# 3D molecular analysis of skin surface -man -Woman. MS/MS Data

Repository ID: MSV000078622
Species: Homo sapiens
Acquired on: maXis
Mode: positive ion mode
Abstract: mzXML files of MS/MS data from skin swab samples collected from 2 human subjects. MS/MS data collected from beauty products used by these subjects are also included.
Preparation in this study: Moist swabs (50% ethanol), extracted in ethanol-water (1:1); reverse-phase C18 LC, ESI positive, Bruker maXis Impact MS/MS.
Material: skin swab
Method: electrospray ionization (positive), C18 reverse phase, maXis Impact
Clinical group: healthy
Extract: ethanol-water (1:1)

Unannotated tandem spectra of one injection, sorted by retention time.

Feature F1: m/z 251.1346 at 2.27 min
```text
88.0405 859
125.1109 687
160.0045 921
168.0451 1000
178.0708 766
182.0335 719
183.1118 906
209.1476 937
217.1106 687
234.9967 656
```

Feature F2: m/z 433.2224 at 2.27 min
```text
137.0653 667
141.0996 714
170.0555 873
175.8814 794
238.1064 873
281.1497 921
297.0756 841
305.1074 1000
373.1277 778
431.2515 651
```

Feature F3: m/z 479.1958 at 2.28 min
```text
133.0528 685
137.0583 418
209.0807 1000
227.0891 918
228.0926 384
281.0988 719
281.1454 397
311.1084 665
318.1258 411
347.1183 370
```

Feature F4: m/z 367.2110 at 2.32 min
```text
111.0437 545
145.0509 545
155.0738 522
167.0764 533
207.0575 533
217.1720 545
218.1115 700
325.0237 522
343.2543 600
365.1572 1000
```

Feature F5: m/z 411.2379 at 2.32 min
```text
133.0861 1000
177.1144 990
236.1266 505
244.1288 485
265.1599 475
267.1273 525
271.0610 495
378.0901 525
393.2334 475
394.6514 475
```

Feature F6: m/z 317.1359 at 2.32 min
```text
182.0556 536
184.0781 342
194.0596 714
197.0817 663
198.0911 663
209.0797 883
227.0885 383
235.0979 475
263.0922 1000
281.1052 434
```

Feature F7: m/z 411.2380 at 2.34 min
```text
83.0293 554
111.0426 500
133.1010 608
177.1178 544
195.1261 598
207.0633 544
213.1206 544
322.0850 511
399.2946 652
409.1794 1000
```

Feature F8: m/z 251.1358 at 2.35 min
```text
97.9925 714
145.0246 698
154.1781 841
173.0870 1000
182.0549 921
193.0839 698
208.0783 873
210.0435 714
217.1095 857
233.1607 698
```

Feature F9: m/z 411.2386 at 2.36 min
```text
155.0725 527
221.2529 371
237.0022 335
243.1288 311
278.1612 293
305.1611 527
307.0431 281
341.1598 311
353.0123 306
409.1887 1000
```

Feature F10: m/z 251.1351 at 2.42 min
```text
100.9857 842
122.1590 789
187.0780 859
188.9964 930
204.0815 1000
204.9865 859
209.0064 789
209.9684 772
210.1472 895
249.1166 930
```

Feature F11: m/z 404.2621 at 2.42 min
```text
189.1238 753
207.1421 870
233.1636 797
274.0112 725
327.2015 710
339.2068 710
351.2045 710
360.8548 1000
361.6529 826
402.2307 783
```

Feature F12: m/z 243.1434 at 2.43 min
```text
132.1031 875
155.1110 259
180.0517 357
193.1391 337
197.1294 741
207.1348 249
209.1601 435
211.1438 290
241.1013 301
241.1401 1000
```

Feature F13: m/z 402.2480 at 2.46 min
```text
133.0879 530
149.0981 444
177.1122 530
229.2149 444
265.1583 402
297.1614 521
367.1890 769
368.1992 410
385.2084 1000
386.2102 752
```

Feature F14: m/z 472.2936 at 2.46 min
```text
170.9909 281
177.1080 322
201.0114 291
213.0217 246
411.2244 342
455.2442 1000
456.2443 322
457.2468 352
469.1844 281
470.2758 251
```

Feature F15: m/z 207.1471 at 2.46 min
```text
91.0573 817
92.9681 700
102.0524 767
128.0032 833
129.0681 700
161.1391 700
181.1310 717
188.1001 1000
189.1223 617
207.1491 850
```

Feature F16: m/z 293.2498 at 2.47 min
```text
80.1105 158
96.0831 172
123.0470 123
140.1131 132
146.0016 167
160.1340 1000
162.1436 129
207.0747 175
273.2179 178
277.1430 135
```

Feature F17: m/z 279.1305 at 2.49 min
```text
103.0560 927
105.0698 476
120.0834 1000
121.0857 476
183.1411 573
204.0728 671
208.1383 476
213.0797 768
221.0307 488
252.1125 646
```

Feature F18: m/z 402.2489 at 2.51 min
```text
103.0358 237
133.0854 290
177.1133 305
198.1634 247
207.0775 295
235.1185 379
286.1606 221
357.9536 274
384.2482 279
385.2075 1000
```

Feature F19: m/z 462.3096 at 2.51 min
```text
135.0758 182
221.1353 182
247.1312 357
253.0991 190
265.1474 190
293.1166 206
315.0980 210
415.2497 226
445.2638 1000
446.2816 290
```

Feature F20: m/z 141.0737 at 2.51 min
```text
125.0943 1000
132.0331 413
```

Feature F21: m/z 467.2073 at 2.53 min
```text
100.9677 851
179.0307 791
247.1418 731
261.0347 761
266.1103 731
267.1046 731
293.0997 716
330.1131 791
447.0120 731
455.2458 1000
```

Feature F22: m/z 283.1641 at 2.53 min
```text
119.0882 520
195.0049 510
203.0707 560
211.0918 600
218.0675 500
242.9767 500
243.0573 520
251.0823 550
280.0528 510
281.1349 1000
```

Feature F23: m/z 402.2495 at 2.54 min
```text
177.1063 148
191.0966 109
291.0726 137
329.1737 123
333.2735 118
359.1219 157
385.1578 132
385.2063 1000
386.2080 114
387.2149 185
```

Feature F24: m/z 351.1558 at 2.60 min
```text
107.0455 915
157.0527 873
181.0576 852
226.1070 852
237.1122 830
261.9774 1000
281.0626 958
284.1572 1000
347.1846 937
349.1638 937
```

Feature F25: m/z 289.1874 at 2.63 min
```text
102.0544 415
107.0517 415
125.0940 600
130.0541 1000
147.0786 754
148.0865 415
188.0892 431
228.0503 492
253.1153 523
271.1652 654
```

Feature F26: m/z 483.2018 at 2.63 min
```text
137.0600 1000
237.0847 345
249.0600 365
253.0868 527
295.1404 365
299.0955 392
301.1261 338
315.1238 1000
425.2034 338
469.2292 703
```

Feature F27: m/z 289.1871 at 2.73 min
```text
110.9745 458
128.9665 400
129.0637 392
147.0784 1000
159.0417 408
199.0890 475
255.1426 550
269.1151 433
271.1656 525
282.1248 400
```

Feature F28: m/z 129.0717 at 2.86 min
```text
94.0304 419
129.0678 1000
```

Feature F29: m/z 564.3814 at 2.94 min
```text
133.0852 472
221.1396 272
265.1638 190
307.1641 206
309.1919 298
387.1369 158
503.3081 153
547.3282 1000
548.3370 317
549.3344 179
```

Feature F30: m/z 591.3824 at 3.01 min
```text
126.8711 717
133.0853 1000
177.1160 815
178.1149 619
181.0602 728
265.1620 793
309.1828 793
357.6754 619
369.1282 587
547.3490 772
```
